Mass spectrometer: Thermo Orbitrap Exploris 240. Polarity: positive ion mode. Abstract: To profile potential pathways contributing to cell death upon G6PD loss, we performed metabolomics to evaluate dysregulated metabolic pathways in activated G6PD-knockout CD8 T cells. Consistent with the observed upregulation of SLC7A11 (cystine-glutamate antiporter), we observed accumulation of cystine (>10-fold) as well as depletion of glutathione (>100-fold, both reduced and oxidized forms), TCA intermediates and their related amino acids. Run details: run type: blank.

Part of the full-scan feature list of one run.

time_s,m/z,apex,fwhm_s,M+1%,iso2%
76,195.123,2.0e6,37,-,-
83,202.078,1.0e6,18,-,-
94,186.222,7.4e5,25,-,-
101,202.078,1.0e6,21,-,-
106,186.222,1.2e6,12,-,-
106,122.096,7.1e5,6,-,-
107,128.953,2.1e5,6,-,-
115,202.078,1.0e6,14,-,-
119,492.324,5.7e5,10,31,4
122,195.123,1.9e6,19,-,-
123,239.149,9.9e5,38,-,-
123,317.151,1.3e5,8,17,-
124,186.222,4.8e6,27,13,1
134,507.438,1.4e5,7,27,-
141,568.458,2.3e5,5,34,-
142,540.426,5.0e5,6,30,-
143,998.290,2.7e5,7,93,-
143,673.327,2.4e5,6,40,-
143,705.367,1.9e5,11,30,-
144,850.252,1.0e6,7,76,61
144,924.271,6.6e5,7,81,69
144,343.296,2.7e5,41,22,-
144,934.641,1.7e5,6,64,-
145,680.481,2.9e7,8,47,12
145,721.507,9.3e6,7,50,13
145,708.512,6.1e6,8,48,12
145,762.559,3.0e6,8,52,14
145,674.289,1.8e6,7,30,-
145,776.233,1.3e6,7,70,51
145,744.469,1.3e6,7,43,12
145,691.315,1.1e6,7,26,-
145,698.500,7.3e5,8,48,12
145,732.341,7.0e5,6,30,-
145,752.539,4.8e5,9,56,13
145,677.336,4.7e5,8,32,-
145,723.305,4.3e5,7,24,-
145,719.346,4.2e5,8,36,-
145,709.326,3.3e5,6,29,-
145,785.495,3.3e5,7,50,-
145,283.263,2.3e5,10,-,-
145,790.438,2.0e5,8,41,-
145,707.310,1.9e5,7,32,-
145,343.285,1.8e5,5,-,-
145,826.547,1.8e5,8,54,-
145,726.531,1.5e5,8,49,-
145,773.393,1.4e5,7,43,-
145,739.526,1.4e5,7,54,-
145,764.331,1.4e5,6,-,-
145,817.260,1.3e5,7,67,52
145,734.358,1.3e5,6,-,-
145,891.279,1.2e5,6,75,68
146,663.454,5.1e6,8,45,10
146,780.570,2.6e6,9,53,16
146,736.544,1.9e6,8,52,14
146,702.215,1.8e6,7,60,41
146,670.469,1.0e6,7,47,11
146,676.304,8.8e5,6,28,-
146,610.185,7.9e5,9,54,31
146,466.176,5.8e5,6,21,-
146,646.257,3.8e5,6,26,-
146,693.331,3.8e5,6,30,-
146,705.294,3.7e5,6,29,-
146,536.166,3.6e5,8,41,22
146,685.436,3.3e5,12,42,-
146,756.506,3.3e5,6,46,-
146,772.500,2.8e5,8,52,-
146,711.495,2.7e5,8,46,-
146,648.273,2.2e5,6,-,-
146,692.299,2.2e5,9,-,-
146,688.267,1.8e5,7,-,-
146,695.360,1.7e5,6,-,-
146,624.418,1.6e5,7,44,-
146,682.364,1.5e5,6,42,-
146,743.241,1.4e5,6,49,-
146,704.310,1.4e5,7,50,-
146,696.475,1.3e5,7,51,-
147,518.369,6.0e6,6,29,5
147,628.196,2.1e6,7,56,36
147,654.333,2.0e6,7,35,8
147,559.396,1.2e6,7,33,6
147,536.429,4.8e5,7,30,-
147,684.204,3.8e5,11,57,42
147,460.364,3.8e5,7,28,-
147,424.451,2.2e5,8,33,-
147,419.316,2.2e5,7,-,-
147,554.441,1.7e5,8,39,-
147,672.273,1.6e5,7,-,-
147,501.341,1.3e5,6,53,-
148,548.301,2.3e6,7,36,7
148,554.176,2.1e6,7,41,27
148,407.386,1.3e6,7,23,-
148,546.401,9.6e5,7,32,-
148,391.284,5.1e5,9,24,-
148,452.483,5.0e5,10,30,-
148,379.356,3.2e5,7,20,-
148,600.448,2.8e5,7,33,-
148,393.370,2.4e5,7,-,-
148,368.389,2.3e5,7,-,-
148,396.420,1.7e5,8,-,-
148,537.150,1.6e5,6,48,-
148,604.366,1.6e5,8,51,-
148,357.300,1.6e5,7,-,-
148,716.402,1.6e5,7,57,-
148,516.361,1.5e5,6,-,-
148,531.275,9.2e5,7,-,-
148,538.445,7.6e5,7,29,-
148,589.328,7.5e5,7,39,7
148,576.333,5.4e5,7,42,-
148,371.101,4.3e5,7,21,17
148,398.363,3.5e5,7,29,-
148,630.380,3.4e5,7,42,-
148,299.258,3.3e5,7,-,-
148,523.324,3.1e5,7,27,-
148,319.336,3.1e5,6,19,-
148,354.373,2.3e5,7,-,-
148,279.305,1.8e5,6,-,-
148,466.499,1.8e5,10,36,-
148,758.223,1.7e5,11,71,49
148,648.391,1.6e5,7,48,-
148,402.373,1.6e5,7,-,-
148,713.423,1.5e5,7,40,-
148,582.208,1.5e5,6,45,-
148,374.342,1.4e5,6,-,-
148,365.339,1.3e5,6,-,-
148,403.233,1.2e5,7,-,-
148,442.426,1.2e5,6,-,-
148,415.389,1.2e5,7,-,-
149,340.358,2.1e6,7,23,-
149,480.514,1.7e6,11,33,6
149,463.131,1.3e6,6,33,19
149,480.158,9.0e5,6,31,19
149,357.337,8.2e5,7,21,-
149,454.426,2.9e5,6,30,-
149,564.296,2.6e5,7,41,-
149,402.394,2.5e5,7,27,-
149,370.332,1.9e5,10,-,-
149,508.189,1.9e5,7,-,-
149,339.326,1.9e5,7,-,-
149,445.120,1.6e5,7,-,-
149,297.315,1.4e5,6,-,-
149,379.318,1.3e5,7,-,-
149,167.055,1.2e5,6,-,-
150,336.312,7.4e6,7,21,2
150,508.546,2.1e6,12,36,6
150,326.342,1.6e6,7,20,-
150,389.112,1.4e6,6,22,15
150,351.323,8.5e5,7,16,-
150,476.359,7.3e5,7,24,-
150,463.449,5.5e5,11,29,-
150,566.599,5.2e5,13,35,-
150,484.254,4.4e5,7,25,-
150,494.530,3.4e5,11,30,-
150,553.603,2.9e5,12,38,-
150,481.314,2.7e5,7,-,-
150,441.321,2.7e5,8,28,-
150,468.441,2.7e5,10,32,34
150,504.390,2.2e5,7,-,-
150,506.455,1.9e5,8,-,-
150,398.411,1.9e5,8,-,-
150,525.572,1.9e5,14,34,-
150,406.138,1.8e5,5,-,-
150,311.294,1.6e5,7,-,-
150,297.279,1.6e5,7,-,-
150,517.385,1.5e5,7,-,-
150,337.310,1.4e5,7,-,-
150,423.381,1.3e5,7,-,-
150,385.415,1.3e5,8,-,-
150,522.561,1.3e5,13,-,-
150,368.353,1.2e5,8,-,-
150,384.395,1.2e5,7,-,-
151,298.311,1.7e6,8,18,-
151,440.410,7.3e5,10,25,-
151,574.320,6.5e5,7,35,-
151,279.159,5.8e5,7,16,-
151,269.247,4.5e5,6,-,-
151,297.082,4.1e5,7,-,-
151,536.577,3.5e5,14,34,101
151,414.228,3.5e5,7,-,-
151,274.217,3.5e5,7,-,-
151,288.269,3.4e5,7,-,-
151,149.023,3.2e5,6,-,-
151,602.351,3.1e5,8,38,-
151,205.086,2.1e5,6,-,-
151,426.395,2.0e5,6,-,-
151,341.353,1.9e5,6,-,-
151,223.064,1.9e5,8,-,-
151,656.398,1.7e5,8,42,-
151,262.253,1.6e5,7,-,-
151,615.346,1.5e5,8,45,-
151,581.562,1.5e5,8,38,-
151,455.254,1.4e5,7,-,-
151,434.170,1.3e5,6,-,-
151,329.154,1.3e5,6,-,-
151,442.259,1.2e5,7,-,-
152,430.244,4.3e6,7,23,3
152,312.326,4.1e6,8,21,2
152,260.237,2.0e6,7,17,-
152,450.205,1.1e6,6,24,30
152,491.231,7.5e5,7,25,30
152,433.178,6.5e5,6,25,33
152,478.236,6.2e5,7,27,30
152,532.280,3.5e5,12,30,26
152,370.379,3.2e5,7,19,-
152,357.384,2.6e5,7,-,-
152,206.190,2.3e5,7,-,-
152,286.253,1.8e5,8,-,-
152,343.368,1.5e5,6,-,-
152,255.232,1.4e5,8,-,-
152,294.206,1.4e5,7,-,-
152,297.242,1.2e5,7,-,-
153,384.348,1.0e6,7,23,-
153,270.279,5.7e5,7,14,-
153,474.249,5.1e5,7,25,-
153,286.201,4.8e5,6,-,-
153,253.180,2.7e5,8,-,-
153,310.310,2.6e5,8,-,-
153,296.295,2.0e5,8,-,-
153,266.284,2.0e5,6,-,-
153,271.227,1.8e5,7,-,-
153,443.207,1.6e5,6,-,-
153,406.329,1.6e5,6,-,-
153,383.400,1.4e5,7,-,-
153,434.384,1.3e5,8,-,-
153,269.099,1.2e5,7,-,-
154,284.295,1.7e6,7,18,-
154,267.172,1.5e6,6,11,21
154,460.234,6.9e5,7,26,-
154,227.201,6.3e5,7,12,-
154,488.265,4.0e5,7,25,-
154,501.260,3.3e5,7,30,-
154,478.411,2.8e5,7,27,-
154,406.353,2.6e5,6,-,-
154,442.401,2.6e5,7,22,-
154,429.405,2.6e5,7,24,-
154,515.276,2.1e5,8,29,-
154,542.312,2.1e5,7,32,-
154,289.273,1.4e5,10,-,-
154,255.195,1.4e5,8,-,-
154,211.109,1.3e5,5,-,-
154,556.327,1.2e5,6,-,-
154,227.128,1.2e5,8,-,-
155,338.342,8.1e5,10,22,-
155,450.379,6.9e5,7,21,-
155,364.342,4.7e5,8,17,-
155,522.437,3.2e5,7,27,-
155,209.153,2.6e5,10,-,-
155,213.185,1.7e5,7,-,-
155,220.169,1.5e5,6,-,-
155,258.221,1.4e5,9,-,-
155,238.253,1.4e5,6,-,-
156,494.406,7.5e5,7,30,-
156,280.250,7.3e5,6,13,-
156,232.206,7.0e5,7,14,-
156,356.352,6.8e5,6,22,-
156,330.228,6.3e5,7,16,-
156,350.327,6.0e5,7,17,13
156,256.263,4.1e5,5,-,-
156,333.300,2.0e5,7,-,-
156,275.258,1.9e5,6,-,-
156,282.279,1.9e5,8,-,-
156,401.410,1.4e5,4,-,-
156,242.248,1.4e5,6,-,-
156,497.334,1.3e5,6,-,-
156,391.342,1.3e5,7,-,-
157,394.353,1.2e6,7,22,-
157,408.369,8.2e5,8,24,-
157,315.228,6.2e5,6,14,-
157,599.391,3.7e5,7,33,-
157,313.322,2.9e5,5,-,-
157,327.228,2.5e5,6,-,-
157,377.326,2.4e5,7,-,-
157,319.284,2.4e5,7,-,-
157,566.463,2.3e5,7,-,-
157,399.310,2.2e5,6,-,-
157,269.186,1.8e5,5,-,-
157,185.154,1.7e5,8,-,-
157,356.279,1.6e5,10,-,-
157,434.348,1.2e5,6,-,-
157,292.285,1.2e5,7,-,-
158,452.395,1.2e6,7,23,-
158,380.337,1.1e6,7,20,-
158,234.185,8.1e5,6,14,-
158,538.432,6.0e5,6,29,-
158,119.086,4.4e5,8,-,-
158,213.149,3.7e5,6,-,-
158,400.306,3.2e5,7,26,-
158,230.175,2.9e5,7,-,-
158,247.227,2.1e5,6,-,-
158,276.232,1.3e5,9,-,-
159,195.123,2.3e6,66,-,-
159,438.379,1.7e6,7,26,-
159,308.280,2.6e5,7,21,-
159,363.311,2.3e5,7,-,-
159,610.489,2.0e5,6,-,-
159,694.455,1.4e5,5,-,-
159,308.207,1.4e5,7,-,-
159,648.390,1.2e5,5,-,-
160,424.364,1.6e6,7,23,-
160,444.332,6.3e5,7,21,-
160,291.253,3.0e5,6,-,-
160,510.437,1.3e5,7,-,-
161,846.443,4.6e7,6,55,16
161,851.398,3.0e6,6,54,16
161,532.327,2.8e6,7,34,7
161,504.296,2.5e6,8,29,5
161,496.421,1.2e6,7,28,-
161,867.372,8.1e5,6,52,22
161,352.307,6.9e5,6,21,-
161,582.458,3.7e5,7,34,-
161,172.170,3.1e5,8,-,-
161,950.417,2.5e5,6,59,-
161,874.474,2.3e5,5,71,-
161,335.279,1.7e5,6,-,-
161,199.133,1.6e5,6,-,-
161,227.686,1.5e5,6,-,-
161,212.149,1.5e5,9,-,-
161,955.372,1.5e5,5,58,-
161,366.285,1.5e5,7,-,-
161,171.102,1.3e5,16,-,-
162,473.265,3.3e7,9,28,5
162,482.405,2.1e6,6,27,3
162,882.460,4.2e5,6,48,-
162,291.217,3.7e5,6,-,-
162,895.456,3.0e5,6,46,-
162,503.312,2.6e5,7,-,-
162,546.307,2.2e5,8,-,-
162,231.195,2.1e5,7,-,-
162,145.122,2.0e5,7,-,-
162,517.290,1.9e5,7,-,-
162,127.112,1.9e5,12,-,-
162,255.159,1.6e5,14,-,-
162,626.485,1.6e5,6,-,-
162,936.508,1.5e5,5,54,-
163,432.238,1.8e8,7,27,4
163,415.211,1.1e8,8,26,4
163,460.269,7.3e7,8,28,5
163,514.316,2.2e7,9,33,6
163,488.301,7.3e6,8,31,5
163,437.194,5.3e6,9,26,3
163,281.138,1.8e6,8,16,-
163,468.390,1.6e6,6,28,-
163,502.280,1.2e6,8,25,-
163,854.429,1.1e6,5,54,21
163,540.447,1.0e6,7,33,-
163,397.201,9.8e5,8,30,-
163,453.168,9.2e5,9,28,-
163,295.118,8.7e5,8,18,-
163,818.411,8.1e5,5,56,-
163,119.085,8.1e5,8,12,-
163,474.283,6.8e5,9,24,-
163,135.079,5.5e5,7,-,-
163,446.254,4.3e5,9,29,-
163,433.222,4.0e5,8,-,-
163,536.286,3.5e5,7,-,-
163,396.332,3.5e5,6,-,-
163,209.165,3.4e5,6,-,-
163,433.257,2.9e5,9,-,-
163,853.433,2.7e5,5,-,-
163,135.081,2.6e5,7,-,-
163,227.684,2.6e5,5,-,-
163,416.197,2.4e5,7,-,-
163,354.249,2.2e5,6,-,-
163,308.243,2.2e5,7,-,-
163,872.440,1.9e5,5,-,-
163,459.176,1.9e5,7,-,-
163,541.167,1.4e5,8,-,-
163,151.123,1.3e5,6,-,-
163,530.312,1.2e5,16,-,-
164,404.207,3.4e6,5,24,2
164,387.180,2.5e6,5,24,-
164,526.432,1.7e6,6,28,5
164,578.259,4.6e5,5,39,-
164,499.261,4.6e5,8,29,-
164,486.266,4.3e5,6,36,-
164,242.211,3.3e5,8,-,-
164,560.248,3.2e5,5,-,-
164,540.313,2.9e5,7,48,-
164,288.181,2.0e5,8,-,-
164,416.230,2.0e5,6,-,-
164,272.186,1.8e5,12,-,-
164,183.101,1.8e5,9,-,-
164,235.913,1.7e5,4,-,-
164,211.133,1.6e5,12,-,-
164,279.180,1.6e5,7,-,-
164,181.122,1.5e5,15,-,-
164,577.262,1.4e5,4,-,-
164,498.266,1.3e5,5,-,-
164,130.967,1.2e5,6,-,-
164,485.269,1.2e5,6,-,-
164,619.286,1.2e5,8,-,-
164,440.211,1.2e5,6,-,-
164,165.091,1.2e5,5,-,-
165,536.212,3.4e6,7,27,4
165,458.235,1.5e6,7,26,15
165,202.078,1.4e6,146,-,-
165,532.385,8.3e5,6,29,-
165,535.216,7.9e5,7,-,-
165,445.233,6.8e5,7,30,-
165,144.982,6.1e5,8,-,-
165,584.474,6.1e5,7,36,-
